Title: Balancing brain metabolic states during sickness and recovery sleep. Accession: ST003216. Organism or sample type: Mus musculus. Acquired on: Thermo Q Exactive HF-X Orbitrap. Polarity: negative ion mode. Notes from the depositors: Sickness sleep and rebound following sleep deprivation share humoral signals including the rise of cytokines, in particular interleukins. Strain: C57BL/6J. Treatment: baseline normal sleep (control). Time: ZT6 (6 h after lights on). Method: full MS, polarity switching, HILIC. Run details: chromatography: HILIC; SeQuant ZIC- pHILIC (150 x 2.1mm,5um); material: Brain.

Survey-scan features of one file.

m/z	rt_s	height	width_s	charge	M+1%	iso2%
107.025	1093	1.6e5	7	-	-	-
107.036	1093	1.4e5	15	-	-	-
143.108	1095	3.3e6	5	-	-	-
129.092	1095	2.5e6	5	-	-	-
78.959	1097	2.9e6	12	-	-	-
156.942	1097	2.4e5	18	-	-	-
350.908	1098	2.6e5	30	-	-	-
138.020	1099	3.5e6	7	-	-	-
174.964	1100	3.1e5	5	-	-	-
200.953	1100	2.1e5	192	-	-	-
129.092	1101	2.5e6	6	-	-	-
84.009	1101	1.4e6	16	-	-	-
89.024	1101	1.2e6	10	-	-	-
80.965	1102	1.9e5	25	-	-	-
174.938	1104	7.7e5	29	-	-	-
94.993	1104	5.3e5	6	-	-	-
357.910	1104	1.6e5	121	-	-	-
94.990	1105	2.2e6	5	-	-	-
84.009	1107	1.3e6	6	-	-	-
143.108	1108	3.3e6	17	-	-	-
219.175	1108	2.9e6	21	-	-	-
350.909	1108	2.8e5	27	-	-	-
902.759	1108	1.9e5	111	-	-	-
176.961	1109	1.5e6	34	-	-	-
216.925	1109	8.0e5	100	-	-	-
94.990	1111	2.1e6	5	-	-	-
73.029	1113	2.1e6	30	-	-	-
138.019	1114	3.8e6	17	-	-	-
94.990	1114	2.1e6	5	-	-	-
89.024	1114	1.0e6	17	-	-	-
80.965	1114	2.0e5	17	-	-	-
143.108	1115	3.3e6	6	-	-	-
93.001	1115	1.0e6	8	-	-	-
174.952	1115	9.5e5	24	-	-	-
174.936	1115	5.3e5	9	-	-	-
350.908	1115	2.9e5	20	-	-	-
156.942	1115	2.7e5	19	-	-	-
461.866	1115	1.4e5	29	-	-	-
129.092	1117	2.6e6	18	-	-	-
174.969	1117	1.7e5	7	-	-	-
122.025	1119	1.7e5	150	-	-	-
96.969	1121	1.5e6	19	-	-	-
174.961	1122	8.6e5	17	1	11	-
143.108	1123	3.1e6	7	-	-	-
129.092	1123	2.4e6	12	-	-	-
78.959	1124	2.6e6	6	-	-	-
89.024	1124	1.0e6	8	-	-	-
84.009	1126	1.2e6	16	-	-	-
115.040	1127	9.4e5	35	-	-	-
350.909	1127	2.3e5	30	-	-	-
78.959	1130	2.8e6	12	-	-	-
94.990	1130	2.1e6	16	-	-	-
171.139	1130	1.7e6	14	-	-	-
134.047	1130	1.6e5	195	-	-	-
138.020	1131	3.8e6	6	-	-	-
96.970	1131	1.3e6	10	-	-	-
93.001	1131	1.1e6	16	1	4	-
802.806	1132	1.4e5	17	-	-	-
234.936	1133	1.4e6	124	-	-	-
128.035	1133	1.2e6	29	-	-	-
174.938	1133	6.6e5	12	-	-	-
80.965	1133	1.9e5	9	-	-	-
89.024	1134	1.1e6	10	-	-	-
174.953	1134	9.1e5	8	-	-	-
216.925	1134	8.5e5	14	-	-	-
174.975	1134	7.3e5	26	-	-	-
350.910	1134	2.7e5	16	-	-	-
101.024	1135	5.7e5	482	-	-	-
374.878	1136	1.8e6	103	-	-	-
174.952	1136	8.2e5	37	-	-	-
129.092	1137	2.5e6	11	-	-	-
550.843	1137	6.4e5	86	-	-	-
174.976	1137	4.5e5	10	-	-	-
174.964	1137	3.1e5	6	-	-	-
726.808	1137	2.2e5	6	-	-	-
84.009	1139	1.4e6	7	-	-	-
96.970	1139	1.4e6	6	-	-	-
93.001	1139	1.0e6	51	-	-	-
350.935	1139	2.1e5	6	-	-	-
73.029	1140	1.9e6	16	-	-	-
94.993	1140	7.9e5	6	-	-	-
392.877	1141	1.3e6	165	1	5	-
115.040	1141	9.9e5	17	-	-	-
124.040	1141	3.7e5	130	-	-	-
151.040	1143	6.2e5	5	-	-	-
174.938	1143	2.6e5	20	-	-	-
396.860	1143	2.0e5	17	-	-	-
312.913	1144	2.3e5	31	-	-	-
120.972	1145	1.6e5	31	-	-	-
96.960	1147	4.3e5	10	-	-	-
196.939	1148	2.7e6	22	-	-	-
129.092	1148	2.3e6	13	-	-	-
94.993	1148	9.0e5	8	-	-	-
386.044	1148	1.5e5	34	-	-	-
138.020	1149	3.6e6	10	-	-	-
109.041	1149	8.8e5	18	1	5	-
83.025	1149	8.2e5	16	-	-	-
106.041	1149	6.8e5	19	-	-	-
151.040	1149	6.4e5	6	-	-	-
101.024	1149	5.3e5	90	-	-	-
68.014	1149	3.5e5	7	-	-	-
136.051	1149	3.0e5	16	-	-	-
125.036	1149	3.0e5	17	-	-	-
122.036	1149	2.8e5	15	-	-	-
148.052	1149	2.6e5	16	-	-	-
179.056	1149	2.5e5	145	-	-	-
113.036	1149	2.4e5	32	-	-	-
107.025	1149	2.2e5	9	-	-	-
96.009	1149	2.0e5	17	-	-	-
95.025	1149	1.9e5	17	-	-	-
99.020	1149	1.7e5	8	-	-	-
74.025	1149	1.7e5	15	-	-	-
76.988	1149	1.7e5	7	-	-	-
108.020	1149	1.7e5	16	-	-	-
110.036	1149	1.6e5	18	-	-	-
97.041	1149	1.5e5	17	-	-	-
134.036	1149	1.5e5	18	-	-	-
256.918	1149	1.5e5	18	-	-	-
234.923	1150	2.7e6	11	-	-	-
84.009	1150	1.4e6	106	-	-	-
172.970	1150	2.5e5	22	-	-	-
132.057	1150	1.6e5	10	-	-	-
255.233	1151	2.6e6	6	-	-	-
265.148	1151	1.9e6	6	1	14	4
252.934	1151	1.3e6	11	-	-	-
394.884	1151	3.7e5	22	-	-	-
414.859	1151	2.4e5	23	-	-	-
339.200	1152	3.8e5	13	1	24	-
311.169	1153	9.1e5	13	1	14	-
325.184	1153	8.5e5	14	1	21	6
135.945	1153	4.6e5	8	-	-	-
330.911	1153	4.5e5	17	-	-	-
312.901	1153	2.9e5	18	-	-	-
239.060	1153	2.4e5	14	-	-	-
390.890	1153	2.3e5	21	-	-	-
274.916	1153	2.1e5	17	-	-	-
218.920	1153	2.0e5	19	-	-	-
293.179	1153	1.8e5	13	-	-	-
235.923	1153	1.4e5	18	-	-	-
138.020	1154	3.7e6	18	-	-	-
235.121	1154	4.1e5	10	1	13	-
294.890	1154	2.3e5	19	-	-	-
236.931	1154	2.1e5	17	-	-	-
221.155	1154	1.6e5	13	-	-	-
264.160	1156	4.5e5	16	1	14	-
116.928	1157	9.0e5	7	-	-	-
205.160	1157	4.8e5	6	-	-	-
256.905	1158	2.2e5	17	-	-	-
234.150	1158	1.8e5	9	-	-	-
170.997	1159	4.1e5	38	-	-	-
250.948	1159	2.2e5	25	-	-	-
356.908	1159	1.7e5	24	-	-	-
328.925	1159	1.6e5	33	1	30	-
408.026	1159	1.4e5	18	-	-	-
205.160	1161	7.6e5	8	1	18	-
105.936	1161	5.0e5	25	-	-	-
233.191	1161	3.5e5	8	1	17	-
133.066	1161	1.6e5	7	-	-	-
116.928	1162	1.1e6	30	-	-	-
248.973	1162	1.1e6	11	-	-	-
194.906	1162	7.6e5	44	-	-	-
96.970	1164	1.4e6	24	-	-	-
114.936	1165	2.4e5	51	-	-	-
107.934	1165	2.3e5	23	-	-	-
174.947	1165	2.2e5	37	-	-	-
143.108	1167	3.2e6	18	-	-	-
87.045	1168	3.2e6	43	-	-	-
73.029	1168	2.1e6	30	-	-	-
351.311	1168	4.4e5	40	-	-	-
121.029	1169	3.8e6	8	-	-	-
172.958	1169	6.2e5	63	-	-	-
183.947	1169	1.8e5	52	-	-	-
390.300	1169	1.4e5	22	-	-	-
184.938	1169	1.4e5	129	-	-	-
129.092	1171	2.4e6	21	-	-	-
171.139	1173	1.6e6	54	-	-	-
141.011	1173	4.8e5	9	1	7	33
128.035	1175	2.3e6	35	-	-	-
255.233	1176	1.9e6	13	-	-	-
96.970	1176	1.6e6	13	-	-	-
121.029	1179	3.7e6	8	-	-	-
138.020	1181	3.7e6	20	-	-	-
255.233	1181	2.1e6	5	-	-	-
128.035	1181	2.1e6	5	-	-	-
96.969	1181	1.7e6	5	-	-	-
135.945	1181	1.5e6	23	-	-	-
96.969	1186	1.5e6	6	-	-	-
132.057	1188	1.6e5	13	-	-	-
91.030	1188	1.6e5	5	-	-	-
123.980	1189	2.6e5	68	-	-	-
112.985	1190	7.4e5	227	-	-	-
105.970	1190	5.8e5	85	-	-	-
76.970	1190	3.4e5	81	-	-	-
233.872	1190	2.9e5	44	-	-	-
135.945	1191	1.9e6	18	-	-	-
95.980	1191	3.9e5	235	-	-	-
144.111	1191	3.3e5	531	-	-	-
122.996	1191	2.2e5	93	-	-	-
87.045	1192	3.4e6	12	-	-	-
219.175	1192	2.7e6	16	-	-	-
